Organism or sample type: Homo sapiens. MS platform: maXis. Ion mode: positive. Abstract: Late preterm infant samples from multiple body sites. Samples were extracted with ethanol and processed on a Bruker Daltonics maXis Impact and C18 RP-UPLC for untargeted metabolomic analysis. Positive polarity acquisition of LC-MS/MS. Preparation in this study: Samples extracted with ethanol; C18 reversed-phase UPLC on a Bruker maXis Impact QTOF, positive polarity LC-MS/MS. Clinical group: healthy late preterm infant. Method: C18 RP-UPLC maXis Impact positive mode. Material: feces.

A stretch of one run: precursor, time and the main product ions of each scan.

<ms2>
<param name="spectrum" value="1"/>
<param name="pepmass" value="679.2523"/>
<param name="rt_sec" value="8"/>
<mz_values>243.0988 337.1046 338.1085 339.1107 365.1351 366.0905 366.1390 367.1410 391.0876 485.0742</mz_values>
<intensity_values>2 50 6 1 100 1 16 2 2 1</intensity_values>
</ms2>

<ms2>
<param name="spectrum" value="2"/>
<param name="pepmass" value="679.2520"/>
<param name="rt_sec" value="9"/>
<mz_values>243.0996 337.1055 338.1082 339.1101 365.1349 366.1392 367.1430 391.0871 485.0685</mz_values>
<intensity_values>1 51 12 2 100 19 4 2 1</intensity_values>
</ms2>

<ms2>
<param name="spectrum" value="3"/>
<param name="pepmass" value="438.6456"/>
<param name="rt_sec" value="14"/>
<mz_values>126.0548 138.0545 143.0179 144.0647 161.0294 168.0648 173.0295 186.0755 187.0453 203.0385 204.0862 215.0409 245.0500 246.0530 263.0610 264.0644 305.0707 365.0898</mz_values>
<intensity_values>22 100 14 21 19 27 11 31 15 12 27 12 52 12 50 10 16 8</intensity_values>
</ms2>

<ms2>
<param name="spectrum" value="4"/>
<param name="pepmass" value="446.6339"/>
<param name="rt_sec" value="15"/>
<mz_values>126.0543 138.0545 144.0642 158.9955 168.0638 170.9967 177.0038 186.0760 189.0053 191.0377 204.0851 219.0176 237.0264 261.0288 279.0388 280.0419 321.0480 366.1358</mz_values>
<intensity_values>20 73 21 14 36 16 12 26 15 19 31 22 12 35 100 15 19 12</intensity_values>
</ms2>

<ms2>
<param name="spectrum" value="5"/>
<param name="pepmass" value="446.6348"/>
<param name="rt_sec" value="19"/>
<mz_values>98.9747 126.0560 138.0556 144.0649 158.9967 168.0690 177.0034 186.0764 189.0076 200.0455 204.0850 219.0207 234.0835 261.0276 279.0384 280.0445 321.0494 366.1395</mz_values>
<intensity_values>12 16 56 15 13 22 12 25 13 18 31 16 18 25 100 12 19 14</intensity_values>
</ms2>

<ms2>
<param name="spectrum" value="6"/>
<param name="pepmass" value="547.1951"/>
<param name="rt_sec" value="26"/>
<mz_values>233.0788 234.0842 337.1047 338.1083 339.1119</mz_values>
<intensity_values>16 2 100 17 3</intensity_values>
</ms2>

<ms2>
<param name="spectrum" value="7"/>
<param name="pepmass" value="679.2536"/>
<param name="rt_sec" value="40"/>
<mz_values>337.1047 338.1097 365.1363 366.1398 367.1441 391.0864 485.0815</mz_values>
<intensity_values>48 10 100 20 4 1 2</intensity_values>
</ms2>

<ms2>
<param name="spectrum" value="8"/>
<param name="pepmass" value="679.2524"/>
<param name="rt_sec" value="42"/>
<mz_values>337.1056 338.1084 339.1133 365.1368 366.1398 367.1429 391.0872</mz_values>
<intensity_values>53 11 1 100 24 2 2</intensity_values>
</ms2>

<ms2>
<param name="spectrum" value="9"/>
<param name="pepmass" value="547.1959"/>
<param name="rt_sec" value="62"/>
<mz_values>233.0783 234.0808 285.0617 337.0327 337.1058 338.1085 339.1125 407.0585</mz_values>
<intensity_values>12 2 1 2 100 20 3 3</intensity_values>
</ms2>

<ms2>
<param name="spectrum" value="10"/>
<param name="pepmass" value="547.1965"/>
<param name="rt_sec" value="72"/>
<mz_values>233.0791 234.0788 337.1055 338.1089 339.1095 407.0594</mz_values>
<intensity_values>15 1 100 22 2 1</intensity_values>
</ms2>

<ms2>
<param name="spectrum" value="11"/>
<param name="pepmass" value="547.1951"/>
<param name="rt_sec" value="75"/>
<mz_values>233.0790 234.0807 285.0667 337.1053 338.1098 339.1092 407.0664</mz_values>
<intensity_values>17 2 1 100 21 2 1</intensity_values>
</ms2>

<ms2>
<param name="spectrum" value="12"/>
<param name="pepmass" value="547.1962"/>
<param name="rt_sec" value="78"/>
<mz_values>233.0791 234.0793 337.1056 338.1096 339.1122 407.0624</mz_values>
<intensity_values>13 1 100 21 2 1</intensity_values>
</ms2>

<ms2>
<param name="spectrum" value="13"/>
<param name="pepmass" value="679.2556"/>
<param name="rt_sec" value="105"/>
<mz_values>243.1034 337.0139 337.1041 338.1105 365.1370 366.1413 367.1438 373.0819 391.0888 485.0723</mz_values>
<intensity_values>2 1 48 14 100 24 4 1 3 2</intensity_values>
</ms2>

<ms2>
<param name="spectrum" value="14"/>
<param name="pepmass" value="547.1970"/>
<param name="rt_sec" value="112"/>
<mz_values>233.0791 234.0871 337.1064 338.1094 339.1139</mz_values>
<intensity_values>13 2 100 20 3</intensity_values>
</ms2>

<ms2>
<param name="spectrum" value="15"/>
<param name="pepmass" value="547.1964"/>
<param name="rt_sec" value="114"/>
<mz_values>233.0783 336.9962 337.1061 338.1096 339.1089</mz_values>
<intensity_values>15 1 100 21 2</intensity_values>
</ms2>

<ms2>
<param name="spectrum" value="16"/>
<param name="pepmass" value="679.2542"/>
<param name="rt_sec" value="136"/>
<mz_values>243.1017 337.1058 338.1099 339.1119 365.0666 365.1380 366.1390 367.1498 391.0922 485.0753</mz_values>
<intensity_values>1 56 13 1 2 100 21 4 2 1</intensity_values>
</ms2>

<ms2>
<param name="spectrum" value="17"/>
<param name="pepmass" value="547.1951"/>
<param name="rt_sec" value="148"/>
<mz_values>233.0801 234.0836 337.1064 338.1086 339.1129</mz_values>
<intensity_values>14 1 100 18 3</intensity_values>
</ms2>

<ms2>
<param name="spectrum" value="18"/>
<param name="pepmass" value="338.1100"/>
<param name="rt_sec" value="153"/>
<mz_values>105.0349 149.0118 163.0793 197.0177 215.0249 338.1119</mz_values>
<intensity_values>72 24 27 20 34 100</intensity_values>
</ms2>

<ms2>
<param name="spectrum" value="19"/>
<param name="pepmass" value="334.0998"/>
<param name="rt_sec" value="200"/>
<mz_values>95.0501 105.0346 106.0369 149.0606 150.0638 151.0652 160.9934 179.0047 197.0151 215.0236</mz_values>
<intensity_values>1 30 2 100 11 1 1 2 3 4</intensity_values>
</ms2>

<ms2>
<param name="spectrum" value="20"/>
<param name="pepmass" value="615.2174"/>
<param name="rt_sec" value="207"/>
<mz_values>149.0602 245.0702 263.0793 301.1004 305.1371 319.1100 320.1146 337.1126 407.0663 613.2835 613.3414</mz_values>
<intensity_values>8 19 22 28 5 100 7 13 5 6 40</intensity_values>
</ms2>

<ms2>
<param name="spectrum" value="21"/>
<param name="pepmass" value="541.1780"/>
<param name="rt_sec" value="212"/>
<mz_values>105.0373 137.0600 149.0597 227.0609 245.0711 246.0754 263.0828 264.0852 265.0862 281.0940 337.1050 371.0886 389.0941 415.1645 419.1398 420.1416 471.1255 541.1793</mz_values>
<intensity_values>3 4 4 18 74 10 100 11 3 5 8 9 12 3 10 3 4 52</intensity_values>
</ms2>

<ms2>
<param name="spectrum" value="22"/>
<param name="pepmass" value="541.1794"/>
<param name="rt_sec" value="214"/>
<mz_values>149.0606 215.0212 227.0608 245.0722 246.0796 263.0818 264.0834 281.0975 285.0645 337.1088 371.0812 372.0900 389.0908 390.0954 419.1429 541.1786</mz_values>
<intensity_values>9 5 27 76 7 100 23 5 10 9 13 4 14 6 14 42</intensity_values>
</ms2>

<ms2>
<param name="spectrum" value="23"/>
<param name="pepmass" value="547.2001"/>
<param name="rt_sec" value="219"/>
<mz_values>181.0511 233.0804 234.0833 267.0555 337.1077 338.0657 338.1113 339.1171</mz_values>
<intensity_values>1 14 2 1 100 1 23 2</intensity_values>
</ms2>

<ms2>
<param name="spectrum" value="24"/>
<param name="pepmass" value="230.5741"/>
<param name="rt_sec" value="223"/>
<mz_values>77.0400 95.0501 100.9924 105.0350 106.0386 119.0024 145.0196 149.0610 150.0644 160.9921 163.0290 179.0036 180.0059 181.0404 197.0140 198.0177 215.0249 216.0290</mz_values>
<intensity_values>8 9 5 100 9 3 4 49 9 12 5 31 4 4 64 7 96 8</intensity_values>
</ms2>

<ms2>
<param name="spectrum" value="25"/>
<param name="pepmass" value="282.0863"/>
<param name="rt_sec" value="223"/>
<mz_values>77.0393 95.0513 105.0348 106.0406 137.0155 149.0603 150.0635 160.9927 163.0284 179.0023 181.0390 197.0137 198.0179 215.0250 216.0263 233.0342 267.0578</mz_values>
<intensity_values>5 7 100 9 5 46 6 20 7 33 10 76 5 95 6 7 15</intensity_values>
</ms2>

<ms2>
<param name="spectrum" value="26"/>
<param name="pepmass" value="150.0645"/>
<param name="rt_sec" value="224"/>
<mz_values>77.0400 78.0432 95.0501 96.0539 105.0363 106.0398 150.0631</mz_values>
<intensity_values>22 2 34 2 100 8 1</intensity_values>
</ms2>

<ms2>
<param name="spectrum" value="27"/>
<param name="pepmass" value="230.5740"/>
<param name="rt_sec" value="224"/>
<mz_values>77.0402 95.0502 100.9926 105.0349 106.0394 119.0023 145.0191 149.0610 150.0655 160.9939 163.0276 179.0036 180.0081 181.0403 197.0141 198.0169 215.0249 216.0296</mz_values>
<intensity_values>9 11 3 100 10 2 2 42 6 13 5 32 3 4 48 5 78 8</intensity_values>
</ms2>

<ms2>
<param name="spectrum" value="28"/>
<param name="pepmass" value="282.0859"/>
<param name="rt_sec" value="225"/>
<mz_values>77.0417 105.0352 106.0379 137.0163 149.0619 160.9934 163.0328 179.0026 197.0132 215.0253 216.0290 233.0378 238.0450 267.0555</mz_values>
<intensity_values>9 98 6 7 36 28 10 49 84 100 6 10 5 6</intensity_values>
</ms2>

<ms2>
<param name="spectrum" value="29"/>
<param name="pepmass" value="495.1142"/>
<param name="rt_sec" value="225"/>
<mz_values>105.0333 160.9934 179.0043 181.0465 197.0137 215.0241 233.0358 249.0466 267.0568 268.0614 283.1589 285.0670 286.0723 287.0732 303.0330 304.0330 305.0295 459.1354</mz_values>
<intensity_values>5 6 16 6 34 46 5 7 65 4 4 100 16 6 51 5 14 5</intensity_values>
</ms2>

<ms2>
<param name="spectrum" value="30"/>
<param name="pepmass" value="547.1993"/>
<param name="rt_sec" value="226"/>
<mz_values>233.0809 234.0839 337.1076 338.1114 339.1121</mz_values>
<intensity_values>14 2 100 20 2</intensity_values>
</ms2>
